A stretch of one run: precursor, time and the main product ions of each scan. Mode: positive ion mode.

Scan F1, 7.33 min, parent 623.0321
mz	rel. int.
623.0319	100
540.0043	83
477.9852	31
558.0152	27
475.9894	20
393.9648	20
455.9819	17
415.9660	12
413.9705	11
331.9446	10
541.0056	8
351.9517	7
289.9327	5
457.9787	5
478.9810	4

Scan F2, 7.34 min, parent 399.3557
mz	rel. int.
109.0365	100
97.0354	59
399.3571	49
381.3408	16
123.0549	14
397.2704	13
110.0393	11
163.0912	10
149.1103	9
159.0949	9
107.0570	8
119.0580	8
145.0780	7
213.1434	7
95.0555	7
109.0714	7
255.1958	7
382.3487	7
215.1614	7
81.0363	6
93.0395	6
135.0928	6
121.0739	6
147.0927	6
177.1054	5
397.3350	5
105.0418	5
161.1109	5
133.0763	5
79.0216	5
175.1296	5
396.2669	5
177.1420	4
124.0566	4
173.1098	4
228.1630	4

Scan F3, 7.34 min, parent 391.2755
mz	rel. int.
391.2748	100
149.0006	86
388.2904	38
389.2946	36
134.0714	13
121.0737	9
150.0057	9
135.0932	8
177.0665	7
389.2342	7
167.0128	6
333.1591	6
221.0961	6
207.0825	6
163.0921	6
247.1579	5
322.2451	5
335.1754	5
123.0147	5
173.1097	4

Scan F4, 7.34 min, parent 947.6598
mz	rel. int.
637.3678	100
635.3484	73
181.0144	70
622.3442	47
213.0068	43
418.2486	36
590.3544	30
269.0734	29
237.0801	27
292.1424	27
491.2360	26
621.3726	26
307.1280	24
589.3479	24
348.2415	24
503.3088	22
547.2968	22
636.3532	21
534.2867	21
306.1559	21
591.3573	18
206.1334	18
419.2538	18
517.3243	18
308.1344	17
281.0856	17
225.0463	16
220.1501	16
638.3721	16
947.6588	16
619.3522	15
224.1468	15
546.3608	15
945.6284	15
405.2266	15
420.2493	15

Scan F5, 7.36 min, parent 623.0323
mz	rel. int.
623.0314	100
540.0043	87
477.9849	33
558.0140	29
393.9633	18
475.9897	17
455.9824	15
413.9704	12
415.9653	10
541.0057	9
331.9437	8
351.9494	6
289.9308	6
457.9799	5
353.9466	4
287.9344	4
395.9589	4

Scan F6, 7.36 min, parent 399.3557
mz	rel. int.
109.0370	100
97.0349	66
399.3555	46
123.0540	19
381.3466	13
397.2662	12
149.1107	11
123.0891	10
159.0946	9
81.0382	7
199.1312	7
95.0555	7
147.0939	7
241.1796	7
163.0913	6
201.1438	6
109.0744	6
121.0748	6
382.3480	5
137.1052	5
161.1105	5
157.0768	5
119.0586	5
397.3205	5
215.1609	5
110.0394	4
133.0758	4
160.0986	4
177.1068	4
185.1140	4
158.0822	4
171.0941	4
98.0395	4
187.1267	4
83.0183	3
173.1117	3

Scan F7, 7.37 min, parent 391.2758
mz	rel. int.
391.2759	100
148.9998	90
389.2961	52
388.2925	34
389.2614	11
121.0742	10
150.0026	9
134.0717	8
389.2195	8
105.0396	6
235.1327	5
332.2279	5
333.2712	5
335.1737	5
331.1725	4

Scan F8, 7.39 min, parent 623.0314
mz	rel. int.
623.0315	100
540.0032	88
477.9850	33
558.0143	31
475.9893	19
393.9634	17
455.9833	15
415.9670	12
413.9712	11
331.9446	8
541.0068	8
351.9523	7
457.9771	6
289.9313	5
373.9580	4

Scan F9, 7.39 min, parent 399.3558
mz	rel. int.
109.0369	100
399.3550	67
97.0349	66
397.2675	46
133.0765	36
123.0533	33
95.0566	28
396.2585	20
109.0719	19
396.4202	17
163.0885	16
381.3481	15
209.0631	14
177.1072	13
397.2241	13
197.0592	12
259.1893	12
81.0375	12
110.0392	11
356.2361	11
237.0934	10
161.1113	10
397.3503	10
100.0818	10
187.1263	9
149.1097	9
215.1640	9

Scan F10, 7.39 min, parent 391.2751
mz	rel. int.
391.2743	100
148.9997	80
389.2948	55
388.2915	30
389.2220	14
134.0730	13
150.0046	12
177.0690	8
138.0288	8
333.1947	7
179.0838	6
305.1982	5

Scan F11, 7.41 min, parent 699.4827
mz	rel. int.
699.4819	100
401.2592	87
613.4421	32
696.5198	30
402.2630	21
697.5209	20
311.2842	15
614.4476	13
403.2666	6
650.5094	6
322.2462	4
643.4930	4
527.4025	4
696.6518	4
697.4524	4
697.6506	3
318.2257	3
312.2887	3
615.4495	3
393.3348	2
163.0509	2
528.4071	2
177.0652	2
583.4727	2
651.5198	2
394.3339	2
655.4943	2
697.7401	2

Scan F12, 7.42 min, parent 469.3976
mz	rel. int.
469.3981	100
466.3992	10
467.3992	8
467.3548	6
467.3147	5
123.0155	5
466.2993	5
308.1874	5
95.0545	4
179.0488	4
454.3380	4
83.0543	3
147.0931	3
467.2515	3
237.0917	3
223.0741	3
296.1415	2
179.0782	2
121.0736	2
133.0774	2
176.0816	2
411.3512	2
159.0939	2

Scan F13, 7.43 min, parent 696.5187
mz	rel. int.
401.2609	100
696.5173	40
613.4448	38
402.2611	29
311.2830	21
693.5223	11
614.4463	10
693.5609	9
322.2437	8
694.4989	7
527.4062	5
403.2642	5
650.5078	4
656.4919	4
237.0610	4
137.0349	4
312.2904	3
651.5158	3
411.3585	3
290.2303	3
481.3445	3
393.3030	3
323.2482	3
381.3065	2
291.1882	2
109.0710	2
123.0913	2
149.0724	2
615.4552	2
414.3658	2

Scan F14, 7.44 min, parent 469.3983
mz	rel. int.
469.3963	100
467.3822	15
467.3035	9
467.3412	7
308.1883	7
466.3325	6
466.4001	6
466.3068	5
466.3679	5
467.2539	5
467.2194	5
235.1140	4
279.1405	4
211.1279	4
309.1947	4
123.0157	3
237.0918	3
177.0672	3
207.0800	3
454.3440	3
105.0423	3
95.0558	3
91.0227	2
431.1686	2
143.0598	2
197.0591	2
466.4521	2
209.0585	2
452.3372	2

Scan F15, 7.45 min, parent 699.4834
mz	rel. int.
699.4813	100
401.2600	76
696.5179	31
613.4429	23
697.5189	22
311.2845	18
402.2626	17
322.2440	8
614.4459	7
697.6595	5
312.2905	5
696.6485	5
527.4048	5
393.3286	5
643.4955	4
403.2646	4
650.5128	4
615.4463	3
583.4825	3
624.4550	2
163.0528	2
318.2281	2
208.0822	2
221.1002	2
337.2255	2
177.0679	2
651.5190	2
265.1623	2
355.0623	2
617.4855	2
529.4104	2
137.0331	2
629.4454	2
644.5030	2
237.0586	2
641.5662	2

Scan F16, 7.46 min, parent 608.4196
mz	rel. int.
608.4200	100
605.4730	11
545.4482	7
606.4814	5
605.3387	4
605.4269	3
311.1498	3
606.3615	3
365.1485	2
606.4246	2
210.1292	2
370.2912	2
313.1710	2
485.4250	2
569.4348	2
366.1548	2
193.0654	1
411.3579	1
255.2196	1
340.2111	1
223.0762	1
293.1911	1
197.0585	1
299.0464	1
294.2011	1
224.1487	1
295.1432	1
283.2541	1
441.3336	1
161.1101	1
156.1170	1
237.0649	1
606.5792	1
571.4662	1
529.4112	1
191.1255	1

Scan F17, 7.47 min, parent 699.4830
mz	rel. int.
699.4814	100
401.2598	31
613.4456	26
697.5143	15
696.5164	14
697.5720	13
402.2627	13
311.2835	12
614.4478	11
322.2411	9
697.6524	5
393.3340	5
643.4921	5
265.1644	5
615.4479	4
177.0686	4
337.2245	4
527.4119	4
109.0738	3
235.1147	3
312.2864	3
323.2457	3
583.4699	3
644.4969	3
641.5390	2
696.6492	2
237.0889	2
253.0934	2
412.1864	2
419.1640	2
193.0644	2
205.0995	2
237.0627	2
238.0684	2
355.0594	2
209.1056	2

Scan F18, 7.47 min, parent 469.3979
mz	rel. int.
469.3966	100
466.3407	11
467.3893	9
466.4016	8
123.0138	8
467.2597	8
467.3458	7
308.1902	5
467.3022	5
454.3515	5
322.2397	4
409.2096	4
165.0674	4
195.0822	4
209.0584	3
95.0581	3
456.3525	3
119.0593	3
223.0761	3
467.2203	3
253.1189	3
123.0920	3
466.2951	3
207.0815	3
181.0605	3
337.1532	3
137.0701	2
309.1896	2
128.1313	2
245.2143	2

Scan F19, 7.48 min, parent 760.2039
mz	rel. int.
355.0616	100
299.0501	68
223.0472	57
371.0930	41
356.0615	36
284.9980	27
359.0197	26
300.0505	23
225.0266	23
429.0830	21
357.0590	17
224.0478	17
281.0391	16
372.0941	15
430.0815	11
297.0702	11
301.0458	9
373.0812	9
360.0213	9
758.5663	8
757.5665	8
757.5172	7
341.0085	6
361.0177	6
286.9960	6
285.9973	6
298.0717	6
431.0826	5
705.5027	4
167.0334	4
358.0640	4
73.0125	4
579.3575	4
266.9854	3
302.0533	3
283.0347	3

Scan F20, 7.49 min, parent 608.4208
mz	rel. int.
608.4196	100
605.4736	9
606.4731	5
605.3445	4
545.4566	4
313.1668	4
210.1320	3
605.4149	2
365.1480	2
311.1531	2
224.1478	2
312.1659	2
147.0939	2
283.2478	1
161.1098	1
123.0902	1
123.0155	1
606.3531	1
137.1059	1
546.4584	1
109.0732	1
485.4292	1
255.2173	1
338.2223	1
293.1904	1
349.2250	1
589.4670	1
139.0497	1
234.1370	1
209.0594	1
247.1526	1
492.2500	1
173.1122	1
285.1326	1
193.0626	1
441.3399	1

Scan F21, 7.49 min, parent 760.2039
mz	rel. int.
355.0615	100
299.0510	56
223.0471	55
371.0922	35
356.0613	32
284.9977	30
359.0201	21
225.0277	20
429.0824	20
281.0380	19
357.0587	19
300.0513	17
301.0499	12
297.0708	12
224.0485	12
372.0952	10
757.5661	9
373.0818	9
430.0818	9
758.5640	9
266.9870	8
358.0604	7
285.9972	7
360.0169	6
207.0140	6
341.0066	5
445.1119	5
431.0812	5
361.0160	5
705.5007	4
167.0356	4
149.0238	4
227.0222	4
282.0389	3
756.5729	3
298.0718	3

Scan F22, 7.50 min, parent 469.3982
mz	rel. int.
469.3947	100
308.1895	37
467.4005	23
466.3393	22
466.4062	17
467.2401	15
322.2437	11
309.1907	11
467.3063	11
195.0775	10
209.0578	9
172.0961	9
221.0981	8
223.0732	8
237.0961	7
295.1383	7
235.1163	7
81.0374	6
255.1902	6
179.0500	6
454.3381	6
157.0777	5
297.1973	5
109.0756	5
205.1026	5

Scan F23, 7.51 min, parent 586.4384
mz	rel. int.
474.3091	100
530.3732	46
418.2437	42
583.4623	28
586.4423	27
475.3148	27
224.1484	24
584.4620	18
531.3745	16
362.1819	14
529.4499	11
558.0126	10
532.3737	7
476.3120	6
531.4698	5
419.2482	5
225.1533	5
121.0740	4
137.1092	4
109.0733	4
583.2693	4
530.4493	4
282.1521	3
367.1661	3
419.3406	3
584.2632	3
235.1166	3
307.1428	3
306.1183	3
420.2509	3
81.0370	3
223.0750	3
105.0407	3
279.1844	3
363.1920	3
307.1772	3

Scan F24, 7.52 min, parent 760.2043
mz	rel. int.
355.0623	100
299.0504	72
223.0473	69
356.0628	34
371.0935	33
357.0608	25
359.0209	25
284.9976	22
225.0273	20
429.0831	19
281.0394	17
300.0502	16
224.0475	15
372.0936	13
297.0709	11
301.0468	9
430.0827	8
758.5652	7
360.0226	7
373.0779	6
361.0182	5
167.0334	5
285.9963	5
341.0090	5
303.0067	5
266.9848	4
226.0262	4
298.0716	4
757.5463	4
445.1160	4
431.0791	4
73.0137	4
207.0143	4
282.0412	3
286.9968	3
705.5002	3

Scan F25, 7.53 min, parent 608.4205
mz	rel. int.
608.4199	100
605.4755	9
606.4774	6
605.3331	5
545.4510	4
365.1530	4
546.4570	3
313.1653	3
255.2169	2
311.1452	2
606.3403	2
121.0737	2
95.0572	2
338.2185	2
210.1297	1
485.4268	1
105.0421	1
563.4274	1
261.1720	1
137.1091	1
224.1497	1
283.2494	1
209.0597	1
219.0828	1
340.2166	1
441.3278	1
237.0949	1
165.1049	1
486.4289	1
281.2150	1
251.0787	1
165.0680	1
267.1070	1
321.1554	1
195.0802	1
207.1204	1

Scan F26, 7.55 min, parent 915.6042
mz	rel. int.
591.2603	100
592.2619	39
915.6050	34
637.3019	32
869.5602	17
577.2836	13
870.5599	11
638.3085	11
559.2292	9
636.2920	9
531.2370	8
593.2598	5
532.2385	5
871.5689	5
590.2512	3
578.2827	3
560.2319	3
639.3026	3
224.1471	3
575.2693	3
210.1323	2

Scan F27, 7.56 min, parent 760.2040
mz	rel. int.
355.0618	100
299.0499	60
223.0473	56
356.0619	41
371.0929	31
225.0269	25
357.0589	23
284.9972	20
429.0827	20
281.0393	17
300.0511	14
359.0190	14
297.0702	12
224.0467	12
758.5616	10
372.0963	9
430.0835	8
360.0193	7
301.0492	7
757.5707	7
373.0847	6
341.0067	6
266.9826	6
285.9968	6
358.0571	5
298.0704	5
282.0408	5
431.0840	5
361.0145	5
226.0267	5
286.9982	4
445.1128	4
167.0342	4
73.0142	4
207.0151	3
283.0394	3

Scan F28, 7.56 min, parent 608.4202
mz	rel. int.
608.4208	100
605.4752	83
606.4772	42
605.3410	35
545.4515	28
365.1463	21
605.4273	19
606.3365	18
210.1310	17
606.5227	17
606.4170	16
546.4531	15
569.3871	15
123.0140	13
224.1492	13
338.2217	13
255.2165	13
95.0549	10
237.0941	10
283.2499	9
109.0738	9
187.1309	9
233.0964	9
137.0723	9
84.9966	8
149.1074	8
207.0826	8
147.0936	8
445.3591	8
252.1418	7
366.1512	7
397.1736	7
211.1297	6
284.2580	6
313.1671	6
207.1175	6

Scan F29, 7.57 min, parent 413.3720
mz	rel. int.
109.0370	100
97.0352	61
413.3719	36
123.0542	20
411.3557	19
411.2816	12
81.0383	11
149.1090	9
163.1256	8
159.0942	8
107.0566	7
173.1113	7
187.1295	7
121.0738	7
395.3622	6
163.0891	6
98.0383	5
119.0593	5
110.0409	5
131.0589	5
137.1079	5
145.0773	5
133.0770	5
95.0570	5
135.0918	5
410.2767	5
199.1304	4
97.0723	4
213.1499	4
215.1621	4
123.0904	4
79.0205	4
105.0402	4
161.1094	4
191.1254	3
83.0174	3

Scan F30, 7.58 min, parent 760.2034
mz	rel. int.
355.0616	100
299.0508	58
223.0478	49
356.0606	34
371.0940	32
225.0269	23
284.9958	23
359.0198	23
429.0865	19
357.0591	19
281.0383	13
297.0720	10
300.0526	10
372.0930	9
758.5562	9
224.0476	9
373.0797	9
226.0280	9
430.0791	8
301.0456	8
285.9984	8
757.5714	7
757.5247	6
73.0133	5
341.0063	5
431.0782	5
207.0179	5
149.0222	4
358.0523	4
360.0225	4
282.0408	4
266.9840	3
286.9975	3
361.0227	3
195.0817	3
298.0734	3

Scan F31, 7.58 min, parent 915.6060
mz	rel. int.
591.2592	100
592.2607	47
637.3012	33
915.6030	32
869.5644	15
638.3026	12
531.2344	11
870.5647	11
577.2793	11
593.2619	9
636.2922	8
559.2343	6
578.2820	5
532.2393	5
871.5638	4
912.7036	3
590.2578	3
639.3068	3
516.2453	2
560.2408	2

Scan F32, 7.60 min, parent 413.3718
mz	rel. int.
109.0365	100
413.3737	50
97.0353	48
411.3543	25
411.2838	18
123.0546	16
159.0947	14
119.0593	12
213.1453	12
395.3550	12
145.0772	12
109.0732	11
149.1097	10
410.2808	10
110.0411	10
81.0377	10
133.0745	8
95.0569	8
121.0739	8
123.0907	8
231.1595	8
135.0945	8
175.1266	7
255.1934	7
163.1278	7
107.0578	6
199.1297	6
137.0711	5
203.1596	5
187.1288	5
149.0763	5
173.1121	5
79.0225	5
201.1447	5
163.0893	5
396.3647	5

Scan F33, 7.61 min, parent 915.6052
mz	rel. int.
591.2606	100
592.2610	41
915.6028	28
637.3011	25
869.5599	15
577.2789	14
870.5665	10
531.2384	10
638.3063	9
593.2700	9
559.2360	8
636.2916	8
532.2422	5
560.2327	5
578.2825	4
224.1490	3
912.6976	3
590.2506	3
549.2556	2
871.5663	2
579.2833	2
515.2466	2

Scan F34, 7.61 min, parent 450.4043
mz	rel. int.
450.4037	100
448.2952	17
448.3495	14
378.3055	6
448.3919	6
434.3628	6
432.3536	6
190.1403	5
134.0733	4
447.4335	4
209.0569	3
335.1801	3
121.0724	3
195.0807	3
237.0935	3
237.1460	2
123.0158	2
223.0801	2
97.0729	2
430.3407	2
435.3881	2
251.0289	2
393.1819	2

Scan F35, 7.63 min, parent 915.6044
mz	rel. int.
591.2589	100
592.2641	36
915.6038	31
637.3015	26
869.5638	17
531.2411	13
577.2822	12
870.5582	11
593.2690	9
636.2999	8
559.2353	8
638.3074	7
578.2803	6
532.2383	5
224.1488	4
912.6866	4
871.5691	4
590.2505	4
639.3052	3
549.2539	3
560.2338	3
575.2615	2
913.6917	2

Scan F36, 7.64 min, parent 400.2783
mz	rel. int.
400.2835	100
398.2765	52
159.0947	3
232.0970	3
286.1481	3

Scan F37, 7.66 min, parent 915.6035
mz	rel. int.
591.2600	100
592.2638	42
637.3008	25
915.6061	25
869.5610	14
531.2426	10
870.5626	10
593.2675	9
559.2318	9
638.3033	8
577.2801	7
636.2951	6
578.2896	5
590.2501	4
871.5653	3
532.2431	3
639.3051	3
224.1501	3
575.2695	2

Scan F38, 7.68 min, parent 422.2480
mz	rel. int.
114.1004	100
422.2473	18
115.1032	10
100.0830	7
420.2677	6
160.1105	6
420.3178	4
419.3044	3
121.0375	3
85.0584	2
420.3501	2

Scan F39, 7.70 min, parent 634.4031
mz	rel. int.
634.4035	100
225.0567	51
352.1638	42
631.4761	41
479.2678	28
210.1312	21
632.4788	15
573.4791	12
232.1145	9
480.2739	8
353.1674	8
597.4615	6
571.4608	6
322.2049	4
226.0584	4
329.1973	4
613.4564	4
595.4490	4
91.0261	4
207.0840	3
596.4513	3
124.9948	3
267.1077	3
632.3956	3
156.1136	3
355.2393	3
221.0962	3
313.1678	3
227.0661	3
235.1106	3
123.0145	3
223.1109	3
632.5916	3
179.0499	3
395.1889	2
593.4505	2

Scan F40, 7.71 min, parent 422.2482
mz	rel. int.
114.1002	100
422.2505	21
100.0824	10
420.2667	8
115.1031	8
160.1113	4
121.0389	3
85.0569	3
420.3188	3
237.0925	3
419.2710	3
420.3569	2
123.0140	2
419.3247	2
84.0489	2

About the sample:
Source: Lyngbya sp.
Instrument: impact HD
Setting: Papua New Guinea
Shrimp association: shrimp
Material: cyanobacterial biomass
Extract: dichloromethane-methanol (2:1)
Latitude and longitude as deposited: 10.26 S, 150.77 E
Dataset: Moorena bouillonii extracts
Keywords: Cyanobacterium, Moorena bouillonii
